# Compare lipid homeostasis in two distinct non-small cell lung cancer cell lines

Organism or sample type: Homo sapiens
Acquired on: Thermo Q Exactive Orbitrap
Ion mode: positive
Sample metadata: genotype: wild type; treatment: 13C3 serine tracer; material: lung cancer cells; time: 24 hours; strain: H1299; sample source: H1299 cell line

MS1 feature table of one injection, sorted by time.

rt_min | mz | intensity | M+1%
13.66 | 541.5384 | 3.9e5 | -
13.66 | 540.5352 | 3.7e5 | -
13.67 | 688.5273 | 8.0e5 | -
13.67 | 542.5416 | 6.6e5 | -
13.67 | 818.5690 | 6.1e5 | -
13.67 | 609.5243 | 3.8e5 | -
13.68 | 1554.1834 | 1.5e6 | 84
13.68 | 772.5230 | 1.2e6 | 63
13.68 | 1508.1605 | 8.4e5 | -
13.68 | 1569.1644 | 7.2e5 | -
13.68 | 817.5921 | 5.7e5 | -
13.68 | 1528.1256 | 4.4e5 | -
13.69 | 1504.1308 | 1.4e6 | 103
13.69 | 847.6158 | 1.4e6 | -
13.69 | 844.6051 | 1.4e6 | 61
13.69 | 1132.7724 | 8.2e5 | 56
13.69 | 1536.1367 | 7.3e5 | 110
13.69 | 790.5580 | 6.7e5 | 68
13.70 | 824.5554 | 1.4e6 | -
13.70 | 805.5758 | 4.5e5 | -
13.70 | 1563.2098 | 3.4e5 | 149
13.71 | 791.6141 | 9.5e5 | -
13.71 | 734.5972 | 6.1e5 | -
13.71 | 772.6130 | 5.4e5 | -
13.72 | 1580.2014 | 1.2e6 | 125
13.72 | 1594.1775 | 1.1e6 | 92
13.72 | 1552.1301 | 5.8e5 | 131
13.72 | 1491.1136 | 4.4e5 | -
13.72 | 547.3988 | 3.6e5 | -
13.74 | 1620.1954 | 1.6e6 | 103
13.74 | 775.9995 | 5.3e5 | -
13.74 | 757.5570 | 5.2e5 | -
13.74 | 651.5347 | 5.1e5 | -
13.75 | 802.6257 | 1.6e6 | -
13.75 | 796.5658 | 1.3e6 | -
13.75 | 1580.1547 | 9.8e5 | 111
13.75 | 756.5906 | 7.5e5 | 61
13.75 | 825.5599 | 6.9e5 | -
13.75 | 797.4204 | 4.8e5 | -
13.76 | 582.5095 | 8.1e5 | -
13.76 | 856.5815 | 7.2e5 | 72
13.76 | 1488.1008 | 5.8e5 | 121
13.76 | 714.5432 | 4.3e5 | -
13.77 | 1512.0986 | 9.3e5 | -
13.77 | 1578.1458 | 8.0e5 | -
13.77 | 756.5543 | 6.4e5 | -
13.77 | 814.5349 | 4.6e5 | -
13.77 | 728.6029 | 3.9e5 | -
13.77 | 569.5139 | 3.3e5 | -
13.78 | 1514.1075 | 1.4e6 | 73
13.78 | 551.5035 | 1.2e6 | 28
13.78 | 742.4671 | 6.4e5 | 104
13.78 | 547.4720 | 6.1e5 | -
13.78 | 706.5384 | 4.9e5 | -
13.78 | 1528.1322 | 4.8e5 | 146
13.78 | 583.5123 | 4.4e5 | -
13.78 | 1535.1825 | 4.3e5 | 60
13.79 | 753.5526 | 6.6e5 | -
13.79 | 772.5247 | 3.9e5 | -
13.79 | 540.5349 | 3.4e5 | -
13.79 | 912.6384 | 2.5e5 | -
13.80 | 1571.1825 | 8.7e5 | -
13.80 | 1513.1038 | 8.2e5 | -
13.80 | 628.5061 | 3.5e5 | -
13.81 | 1536.0991 | 1.1e6 | -
13.81 | 1558.1614 | 7.4e5 | -
13.82 | 1646.2105 | 7.0e5 | 109
13.82 | 1582.1639 | 5.2e5 | -
13.82 | 840.6275 | 4.7e5 | -
13.82 | 778.5762 | 4.4e5 | -
13.83 | 1579.1498 | 1.1e6 | -
13.83 | 1560.1949 | 8.8e5 | 96
13.83 | 751.5974 | 4.8e5 | -
13.83 | 656.4294 | 3.5e5 | -
13.83 | 1013.3068 | 3.3e5 | -
13.83 | 671.4434 | 2.8e5 | -
13.83 | 758.6064 | 1.6e6 | 57
13.83 | 780.5902 | 1.6e6 | 57
13.83 | 818.5704 | 1.3e6 | 57
13.83 | 910.6328 | 1.0e6 | 74
13.83 | 660.4318 | 8.0e5 | -
13.83 | 661.4353 | 6.5e5 | -
13.83 | 807.6089 | 5.0e5 | -
13.83 | 1604.1607 | 4.4e5 | 99
13.83 | 712.6080 | 4.0e5 | -
13.83 | 1560.0936 | 4.0e5 | -
13.83 | 1339.8758 | 3.4e5 | -
13.83 | 1479.1584 | 3.2e5 | -
13.83 | 871.6185 | 3.0e5 | -
13.84 | 1504.1699 | 9.6e5 | 82
13.84 | 536.1655 | 4.1e5 | -
13.84 | 1585.1995 | 4.0e5 | -
13.84 | 1337.8688 | 3.9e5 | -
13.84 | 1120.7737 | 3.7e5 | -
13.84 | 656.5253 | 3.2e5 | -
13.84 | 758.7117 | 2.3e5 | -
13.84 | 715.5463 | 2.3e5 | -
13.84 | 740.5225 | 1.8e5 | -
13.85 | 896.6668 | 5.0e5 | -
13.85 | 974.7432 | 3.1e5 | -
